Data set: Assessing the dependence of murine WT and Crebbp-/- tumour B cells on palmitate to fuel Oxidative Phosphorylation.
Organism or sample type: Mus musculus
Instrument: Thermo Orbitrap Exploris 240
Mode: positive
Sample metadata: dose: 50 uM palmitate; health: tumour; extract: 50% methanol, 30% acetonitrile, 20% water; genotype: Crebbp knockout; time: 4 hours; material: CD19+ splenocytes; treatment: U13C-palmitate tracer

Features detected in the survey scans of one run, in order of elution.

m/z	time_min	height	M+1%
186.124	13.76	4.7e5	-
212.103	13.76	3.6e5	-
291.069	13.80	1.4e5	-
118.086	13.83	6.4e5	-
100.074	13.84	5.9e4	-
212.088	13.86	4.3e5	-
828.591	13.86	7.3e4	-
421.174	13.89	6.7e4	-
710.508	13.89	6.3e4	-
274.057	13.91	9.0e4	-
621.194	13.91	6.1e4	-
118.086	13.94	6.0e5	-
709.649	13.94	5.4e4	-
215.094	13.96	1.8e5	-
197.017	13.96	7.2e4	-
275.091	13.97	1.3e5	-
828.257	14.02	8.7e4	-
828.424	14.02	6.3e4	-
621.319	14.05	7.0e4	-
343.165	14.07	1.6e5	-
274.994	14.07	6.1e4	-
137.984	14.07	5.7e4	-
194.085	14.10	1.1e6	-
186.124	14.10	5.0e5	-
125.071	14.10	6.5e4	-
291.640	14.12	2.6e5	-
621.569	14.13	9.4e4	-
212.090	14.17	4.2e5	-
212.110	14.17	7.9e4	-
351.938	14.18	5.9e4	-
215.094	14.20	2.1e5	-
118.086	14.22	7.3e5	-
212.138	14.22	9.0e4	-
77.070	14.22	7.0e4	-
252.049	14.25	5.4e4	-
194.118	14.27	1.1e6	-
168.096	14.27	1.0e5	-
163.133	14.27	7.6e4	-
445.165	14.30	1.2e6	15
198.001	14.30	6.5e4	-
